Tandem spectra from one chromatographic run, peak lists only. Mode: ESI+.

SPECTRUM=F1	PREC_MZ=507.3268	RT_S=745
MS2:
97.923;1556,107.969;1663,191.194;2031,227.178;1636,232.085;1451,
273.141;1663,282.274;1688,286.276;1531,297.737;1556,301.129;1636,
331.132;1504,371.155;3640,409.297;1583,458.278;2585,485.477;1663,
491.293;1504,505.329;4934,507.327;10000
END

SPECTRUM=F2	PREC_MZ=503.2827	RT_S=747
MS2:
193.026;1570,210.181;1460,216.932;1763,225.005;1736,228.943;1763,
235.126;1598,255.033;1488,293.744;1763,361.852;1433,371.150;2754,
399.238;1874,433.112;1956,437.201;1818,457.273;3223,500.414;1488,
501.323;1570,501.351;1901,503.281;10000
END

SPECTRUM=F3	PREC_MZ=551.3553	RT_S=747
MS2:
190.974;1878,213.105;1602,221.130;1602,265.164;1851,296.120;1684,
341.155;1546,383.276;1795,406.001;1657,463.224;1602,467.194;1740,
468.976;1546,483.276;1823,490.976;1629,508.861;1602,549.362;2596,
549.409;2293,549.503;1740,551.354;10000
END

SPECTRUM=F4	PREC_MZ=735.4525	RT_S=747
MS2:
87.048;1329,99.083;1599,106.955;1621,118.061;1373,133.086;1554,
145.085;1329,186.132;1509,215.167;1396,221.136;1509,270.254;1373,
288.149;1351,311.297;1577,437.276;1418,476.478;1396,611.934;1373,
699.476;1780,733.537;3086,735.455;10000
END

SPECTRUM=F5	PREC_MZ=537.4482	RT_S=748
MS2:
107.964;995,198.959;1483,205.085;1067,229.103;977,234.158;995,
254.158;1049,256.257;1772,282.279;1393,296.257;995,308.092;1031,
330.387;1085,333.118;1085,343.126;1067,371.163;1067,383.133;1320,
389.368;1266,535.336;1519,537.447;10000
END

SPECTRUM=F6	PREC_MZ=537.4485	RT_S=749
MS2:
87.044;1333,165.116;1045,175.008;1117,208.171;1189,241.231;1279,
258.128;1207,268.310;1316,270.107;1153,273.177;1153,282.282;2739,
283.254;1802,284.299;1045,307.098;1189,311.292;1802,369.210;1279,
415.736;1045,534.407;1153,537.447;10000
END

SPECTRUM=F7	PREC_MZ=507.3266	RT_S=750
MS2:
107.964;1178,123.117;1135,125.110;1371,127.034;1199,177.017;1135,
184.973;1221,206.202;1178,242.007;1242,253.265;1328,283.280;1434,
299.307;1306,371.158;1242,412.278;1328,419.181;1263,445.248;1178,
467.198;1349,505.337;6060,507.327;10000
END

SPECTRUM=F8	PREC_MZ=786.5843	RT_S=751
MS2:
87.046;895,115.078;559,157.125;697,191.122;688,337.151;559,
353.151;1248,371.172;559,404.208;576,406.261;697,418.985;559,
569.410;585,672.447;895,675.427;766,678.459;663,784.565;3657,
784.678;559,785.080;611,786.583;10000
END

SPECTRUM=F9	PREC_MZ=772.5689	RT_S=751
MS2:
117.087;1197,151.079;1812,165.057;1024,169.047;1165,205.110;992,
211.098;1008,267.085;1071,335.210;1937,354.206;1039,391.279;5576,
392.285;1575,409.819;992,421.223;1071,462.890;1008,519.352;1292,
519.392;1024,599.395;1118,772.566;10000
END

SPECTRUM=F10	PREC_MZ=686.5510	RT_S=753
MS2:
113.137;2535,215.146;5950,221.050;2393,223.055;2923,233.178;3098,
239.056;3203,240.053;2570,241.070;10000,242.079;4050,271.262;2430,
297.131;3696,313.128;7009,315.143;6901,397.146;2640,427.266;4190,
629.402;2535,683.444;6901,684.427;2710
END

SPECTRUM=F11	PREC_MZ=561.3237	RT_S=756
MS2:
81.071;1324,121.098;1094,132.990;1190,172.979;1555,242.292;1824,
257.107;1248,267.275;1094,289.193;1248,310.305;1209,359.146;1152,
365.241;1209,481.280;1113,515.312;1344,558.444;2554,559.323;1573,
559.382;10000,559.513;3052,561.327;6602
END

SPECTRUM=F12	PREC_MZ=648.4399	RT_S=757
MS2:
117.092;4858,133.084;2313,175.130;3342,186.122;10000,206.137;1980,
215.152;2468,233.175;4216,272.174;2031,291.216;2108,351.217;2313,
351.729;2108,429.270;2854,438.292;2700,467.297;2571,545.344;2211,
645.422;2185,646.408;2365,646.483;4062
END

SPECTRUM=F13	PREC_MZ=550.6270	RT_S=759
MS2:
128.150;898,130.158;912,158.964;816,210.968;816,214.998;884,
235.157;1034,383.179;1088,384.196;1170,390.290;980,405.969;952,
409.369;816,503.293;1510,511.007;884,531.310;925,533.291;925,
547.420;952,548.509;1346,550.627;10000
END

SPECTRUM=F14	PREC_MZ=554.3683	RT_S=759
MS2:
89.059;1823,121.100;1534,133.084;1534,173.150;1726,177.109;1655,
203.125;3333,216.919;1511,281.046;1559,375.082;1487,385.213;1511,
386.197;1487,468.203;1606,550.618;2062,551.350;3044,551.629;10000,
552.363;1631,552.485;2399,554.367;3286
END

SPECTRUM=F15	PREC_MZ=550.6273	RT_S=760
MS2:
91.007;1132,112.126;915,133.080;837,149.058;868,173.072;961,
193.131;899,202.995;853,205.102;945,315.279;915,353.801;868,
372.008;930,392.150;1039,417.274;915,509.428;837,547.302;1379,
548.329;868,548.508;961,550.625;10000
END

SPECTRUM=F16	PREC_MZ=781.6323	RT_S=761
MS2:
87.046;6865,102.130;4792,130.157;4497,186.132;5146,233.181;5679,
247.828;4614,257.158;4556,297.091;4260,336.141;10000,353.150;5562,
392.202;8345,393.211;5269,410.211;5088,468.367;4497,522.334;6685,
523.346;5562,778.565;4851,779.545;6152
END

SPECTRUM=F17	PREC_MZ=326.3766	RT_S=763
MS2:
108.072;1375,140.114;1755,168.050;1298,184.208;1628,186.220;2849,
186.240;1145,187.223;1323,192.052;1603,193.089;1298,198.867;1298,
203.032;1680,222.219;1196,273.137;1272,283.169;2494,286.044;1171,
295.207;1425,296.287;1298,326.376;10000
END

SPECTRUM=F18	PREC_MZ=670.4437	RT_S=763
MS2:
87.047;2219,101.076;2007,117.092;2097,145.085;1823,149.063;2188,
177.120;3828,197.083;1885,239.049;1885,241.071;5105,315.143;2614,
320.268;2340,457.350;1976,504.403;1885,648.444;1854,667.489;2371,
667.538;2705,667.597;1885,670.447;10000
END

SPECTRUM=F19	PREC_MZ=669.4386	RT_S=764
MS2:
89.063;1242,104.110;883,168.100;986,209.988;833,217.084;934,
221.035;845,239.059;1447,241.074;1383,383.954;871,494.784;833,
505.331;973,537.345;922,625.532;871,633.262;922,649.448;947,
667.202;896,667.479;2534,669.439;10000
END

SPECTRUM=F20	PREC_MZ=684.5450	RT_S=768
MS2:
125.032;2588,137.107;2551,157.118;2483,166.083;2378,228.823;2483,
239.053;10000,242.069;2378,242.286;2307,287.704;2517,295.124;4614,
297.133;3113,315.141;2483,331.255;2378,461.367;2483,467.203;2622,
539.393;2588,681.175;2727,681.447;2971
END

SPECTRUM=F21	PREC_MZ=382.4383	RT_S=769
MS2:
124.109;759,130.163;658,157.088;944,159.107;1012,184.171;692,
212.235;809,214.253;3357,242.286;809,268.274;944,284.312;860,
324.327;1855,338.289;776,338.337;641,363.325;759,365.249;674,
366.416;590,380.879;725,382.439;10000
END

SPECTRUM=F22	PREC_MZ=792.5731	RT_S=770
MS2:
130.159;722,165.926;745,261.072;688,279.085;1193,283.260;1112,
290.140;757,451.921;722,520.315;791,604.399;757,678.451;1147,
729.522;711,788.593;917,789.307;722,789.554;4003,790.572;10000,
790.668;814,790.737;722,792.571;3532
END

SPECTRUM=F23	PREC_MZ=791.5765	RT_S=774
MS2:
81.044;1498,117.094;1295,130.063;1559,130.159;1316,131.160;1276,
132.100;2408,176.142;1235,204.081;1478,227.211;1295,279.091;2166,
483.429;1235,499.380;1235,678.453;1680,679.417;2834,783.570;1417,
788.585;1721,789.545;4534,791.573;10000
END

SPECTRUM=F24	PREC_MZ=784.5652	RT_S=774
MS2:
117.096;9424,161.119;6313,165.098;6475,167.050;8198,185.134;6885,
186.128;6147,200.122;9263,203.127;10000,273.192;5981,274.035;6313,
279.085;9263,336.139;9097,344.128;5654,380.262;5737,696.042;5981,
780.513;5737,781.517;9834,784.572;10000
END

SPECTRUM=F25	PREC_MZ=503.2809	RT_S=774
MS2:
155.065;1323,302.216;1011,315.174;974,323.136;956,333.023;956,
357.182;956,371.674;956,413.263;1030,457.272;1562,458.294;938,
471.406;1066,499.403;956,500.456;1103,501.293;992,501.333;1802,
501.393;938,501.464;1654,503.282;10000
END

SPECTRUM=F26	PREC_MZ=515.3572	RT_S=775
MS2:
111.118;1581,165.052;1395,229.232;1558,256.263;2698,258.042;1860,
258.263;1279,274.290;1791,283.261;3210,284.267;3396,303.306;1628,
371.157;1326,379.336;1279,388.059;1349,424.198;2047,429.331;1442,
513.418;3906,513.510;1837,515.355;10000
END

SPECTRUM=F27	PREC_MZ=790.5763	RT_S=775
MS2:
85.113;1246,130.160;1565,157.127;1214,165.108;1246,177.117;1022,
206.137;1006,260.145;1166,279.086;1486,286.993;1278,297.094;2092,
330.228;1038,376.199;1038,537.402;1406,671.487;1006,786.583;2045,
787.454;1501,787.578;1598,790.577;10000
END

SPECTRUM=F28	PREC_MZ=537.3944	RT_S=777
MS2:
107.967;471,133.027;417,157.120;562,252.257;486,256.265;721,
268.998;425,282.280;1359,311.298;493,312.294;440,323.351;456,
343.369;493,369.217;501,370.212;729,372.162;456,385.296;524,
407.200;486,535.364;797,537.396;10000
END

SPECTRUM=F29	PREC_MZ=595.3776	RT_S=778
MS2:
106.967;1217,133.084;2211,175.031;1197,179.173;1055,223.097;1055,
291.204;1116,300.267;1217,370.235;1217,371.156;1096,397.308;1136,
467.198;1136,527.298;1075,537.396;3447,538.400;3428,538.481;1846,
539.393;1907,560.861;1257,595.377;10000
END

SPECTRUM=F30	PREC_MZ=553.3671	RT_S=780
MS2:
65.008;1428,87.050;1476,222.136;1428,273.164;1166,287.148;1071,
298.276;1238,298.354;1166,300.367;1262,311.296;1666,322.139;1285,
327.203;1405,371.226;1571,483.175;1214,511.402;1119,550.626;10000,
551.036;1476,551.357;5098,551.629;7285
END

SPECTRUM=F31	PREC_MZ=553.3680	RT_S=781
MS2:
139.006;1222,183.211;1304,188.103;1487,200.133;1181,205.110;1487,
242.282;1365,268.303;1323,311.289;1181,393.202;1466,483.245;1161,
483.752;1242,485.042;1202,540.411;1508,550.623;10000,551.361;3096,
551.443;1262,551.629;9531,553.360;2505
END

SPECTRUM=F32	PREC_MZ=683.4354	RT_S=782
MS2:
97.104;2125,117.090;2698,141.055;1553,170.054;1581,200.122;1689,
233.191;1771,235.184;1962,258.147;1689,304.148;1581,311.297;1880,
326.345;1635,446.784;1635,537.375;2371,537.416;1826,545.367;1826,
551.341;1635,681.544;2152,683.434;10000
END

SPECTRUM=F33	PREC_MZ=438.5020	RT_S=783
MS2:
87.046;1331,107.966;1039,117.834;853,196.115;1268,213.128;1039,
214.250;1102,242.279;936,270.310;831,283.273;1039,312.360;977,
340.321;1331,347.262;1497,350.786;936,371.150;1642,389.226;1081,
433.770;1102,436.363;1102,438.500;10000
END

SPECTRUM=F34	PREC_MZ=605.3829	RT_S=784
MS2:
97.120;1635,101.058;1466,123.040;1515,157.105;1466,315.767;1682,
369.207;1587,373.175;1538,380.247;1443,460.302;1490,467.200;1779,
518.878;1538,537.392;4543,538.062;1443,538.398;3052,568.609;1562,
599.940;1490,603.405;10000,603.547;1538
END

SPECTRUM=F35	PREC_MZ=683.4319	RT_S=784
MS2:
117.091;2198,130.156;1074,133.091;1191,166.098;1091,171.137;1040,
186.122;1107,215.138;1376,243.944;1074,253.082;1141,432.298;1074,
464.247;1091,537.391;2214,538.399;1158,631.468;1174,666.586;1158,
669.505;1091,680.469;1091,683.434;10000
END

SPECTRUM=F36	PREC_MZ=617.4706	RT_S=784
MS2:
87.042;6450,135.124;5513,137.133;7383,147.065;4861,157.122;4766,
190.112;4766,213.148;4861,230.199;5796,249.138;5889,289.267;7012,
293.206;6167,475.268;4766,582.847;6357,614.578;10000,615.463;6260,
615.505;5703,615.539;4861,617.466;7476
END

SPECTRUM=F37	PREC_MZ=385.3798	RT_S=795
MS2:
96.092;1021,123.117;624,127.130;667,133.847;737,200.083;979,
201.116;1035,267.260;723,269.167;851,296.336;624,322.975;667,
324.326;10000,325.331;1588,326.331;681,333.158;737,340.317;865,
382.438;695,383.273;695,383.442;1348
END

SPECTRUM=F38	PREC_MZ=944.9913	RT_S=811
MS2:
210.114;5085,233.927;5919,258.138;4418,270.944;4418,276.929;5582,
278.974;5000,313.235;4917,322.907;4583,408.813;5085,459.116;4834,
693.898;5168,707.336;5919,712.649;7837,747.420;5000,752.559;4669,
829.406;6335,939.146;7420,944.991;10000
END

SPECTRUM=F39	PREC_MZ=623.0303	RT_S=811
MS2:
167.924;2618,182.067;2575,334.224;2618,398.831;2618,407.416;2489,
415.128;4291,438.016;2833,452.885;2747,456.067;3134,469.801;2532,
477.987;5922,497.729;2489,510.444;3864,515.194;3262,516.806;3390,
539.996;10000,597.809;4035,623.028;7685
END

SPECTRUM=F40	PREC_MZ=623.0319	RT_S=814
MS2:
271.910;2299,275.155;2090,311.002;2718,329.946;2125,359.885;2334,
371.977;2543,393.976;2856,415.978;3379,417.257;2509,418.269;2647,
444.912;2438,477.987;4007,479.459;2438,540.004;6481,541.024;3832,
547.156;2125,595.284;2473,623.031;10000
END

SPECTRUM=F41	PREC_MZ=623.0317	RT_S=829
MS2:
236.904;3372,290.001;3540,359.255;3766,376.195;4160,386.975;4215,
393.975;5000,408.348;3372,411.983;4663,430.866;5507,444.887;3372,
457.980;3879,464.097;4552,470.163;3540,475.987;4382,477.991;5677,
540.001;10000,558.012;7476,623.033;8993
END

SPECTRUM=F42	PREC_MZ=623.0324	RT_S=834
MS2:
81.048;3893,366.043;3098,368.801;3186,387.678;2965,393.966;4779,
394.980;2876,415.970;3406,441.505;2788,451.422;2832,455.991;3849,
460.881;3672,477.981;3362,481.166;4380,517.814;2788,518.873;2876,
539.998;9203,541.003;3186,623.032;10000
END

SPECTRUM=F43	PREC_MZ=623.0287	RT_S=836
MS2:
173.014;2091,266.217;2037,355.759;1797,373.976;1689,375.655;2305,
388.996;1662,393.978;1983,394.902;2251,395.333;1770,404.404;1877,
455.995;3886,456.836;1662,466.369;1636,485.585;1743,540.005;7347,
542.034;1903,558.021;5550,623.028;10000
END

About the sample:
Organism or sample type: Staphylococcus aureus
MS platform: maXis
Medium: Todd Hewitt agar
Data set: ref Bacteria Firmicutes Bacilli Bacillales Staphylococcaceae Staphylococcus aureus VVP01
MassIVE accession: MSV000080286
